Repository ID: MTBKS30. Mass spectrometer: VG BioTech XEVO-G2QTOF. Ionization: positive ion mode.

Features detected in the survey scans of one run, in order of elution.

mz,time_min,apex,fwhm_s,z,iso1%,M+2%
143.961,0.07,3.2e2,3,-,-,-
147.934,0.07,1.2e2,2,-,-,-
199.990,0.07,1.6e2,2,-,-,-
117.934,0.09,2.4e2,5,-,-,-
184.987,0.09,2.3e2,3,-,-,-
156.969,0.09,2.2e2,1,-,-,-
97.966,0.10,2.0e2,3,-,-,-
136.952,0.10,1.3e2,1,-,-,-
202.951,0.10,1.3e2,3,-,-,-
183.988,0.10,1.1e2,2,-,-,-
171.994,0.11,1.8e2,3,-,-,-
96.959,0.12,1.5e2,2,-,-,-
107.950,0.12,1.9e2,2,-,-,-
149.930,0.12,1.4e2,7,-,-,-
146.938,0.13,1.3e2,2,-,-,-
153.125,0.13,1.4e2,4,-,-,-
182.964,0.14,1.7e2,2,-,-,-
145.955,0.15,1.6e2,4,-,-,-
112.954,0.15,1.6e2,2,-,-,-
187.962,0.15,1.2e2,2,-,-,-
156.965,0.16,1.7e2,4,-,-,-
154.963,0.16,1.3e2,4,-,-,-
148.977,0.16,1.1e2,2,-,-,-
158.001,0.17,2.2e2,4,-,-,-
147.930,0.20,1.1e2,6,-,-,-
142.956,0.20,2.0e2,4,-,-,-
117.935,0.21,2.4e2,4,-,-,-
97.969,0.22,2.4e2,2,-,-,-
107.950,0.22,2.5e2,2,-,-,-
156.967,0.22,1.9e2,1,-,-,-
131.971,0.23,1.5e2,2,-,-,-
199.987,0.23,1.3e2,2,-,-,-
182.961,0.25,1.4e2,3,-,-,-
117.933,0.26,2.8e2,4,-,-,-
171.988,0.26,1.5e2,2,-,-,-
184.985,0.27,2.7e2,5,-,-,-
158.004,0.27,1.1e2,2,-,-,-
143.960,0.28,2.8e2,13,-,-,-
169.977,0.29,1.1e2,4,-,-,-
139.964,0.29,1.9e2,10,-,-,-
142.963,0.29,1.4e2,10,-,-,-
147.929,0.30,1.5e2,7,-,-,-
145.928,0.31,2.3e2,5,-,-,-
158.001,0.31,1.6e2,1,-,-,-
171.992,0.31,1.4e2,4,-,-,-
159.965,0.32,2.5e2,6,-,-,-
139.961,0.35,2.9e2,3,-,-,-
143.956,0.35,2.4e2,3,-,-,-
161.968,0.36,1.6e2,3,-,-,-
96.960,0.38,2.0e2,5,-,-,-
153.127,0.38,1.7e2,3,-,-,-
145.932,0.38,1.3e2,2,-,-,-
145.956,0.38,1.3e2,3,-,-,-
186.964,0.39,2.0e2,2,-,-,-
149.936,0.40,1.1e2,1,-,-,-
145.928,0.42,2.1e2,4,-,-,-
145.923,0.42,1.2e2,3,-,-,-
171.994,0.43,1.6e2,2,-,-,-
154.993,0.43,1.3e2,2,-,-,-
156.969,0.43,1.3e2,3,-,-,-
159.964,0.44,2.1e2,5,-,-,-
89.940,0.44,1.4e2,2,-,-,-
118.943,0.45,2.7e2,14,-,-,-
139.959,0.45,2.0e2,2,-,-,-
140.997,0.45,1.2e2,2,-,-,-
136.953,0.46,1.6e2,2,-,-,-
158.001,0.46,1.3e2,2,-,-,-
142.962,0.46,1.3e2,3,-,-,-
97.972,0.47,2.1e2,1,-,-,-
96.962,0.47,1.7e2,7,-,-,-
169.976,0.47,1.1e2,3,-,-,-
118.939,0.50,2.5e2,3,-,-,-
149.932,0.50,1.9e2,3,-,-,-
147.927,0.50,1.1e2,3,-,-,-
182.988,0.51,3.9e2,6,-,-,-
182.961,0.51,1.8e2,1,-,-,-
145.954,0.52,1.8e2,2,-,-,-
117.930,0.54,2.3e2,3,-,-,-
182.964,0.54,1.7e2,1,-,-,-
117.936,0.55,2.6e2,3,-,-,-
113.960,0.56,2.9e2,2,-,-,-
139.962,0.56,1.6e2,2,-,-,-
145.931,0.56,2.1e2,1,-,-,-
142.962,0.56,1.7e2,6,-,-,-
89.939,0.56,1.3e2,2,-,-,-
143.957,0.57,3.2e2,2,-,-,-
184.977,0.57,1.5e2,2,-,-,-
145.929,0.58,2.1e2,7,-,-,-
153.129,0.58,1.3e2,4,-,-,-
182.962,0.59,1.5e2,7,-,-,-
186.978,0.59,1.4e2,3,-,-,-
156.964,0.59,1.9e2,6,-,-,-
171.992,0.59,1.6e2,3,-,-,-
139.967,0.60,1.6e2,3,-,-,-
184.987,0.60,1.5e2,4,-,-,-
96.960,0.60,1.5e2,7,-,-,-
154.967,0.60,1.2e2,4,-,-,-
147.930,0.60,1.2e2,2,-,-,-
148.979,0.61,1.3e2,4,-,-,-
97.968,0.61,2.2e2,6,-,-,-
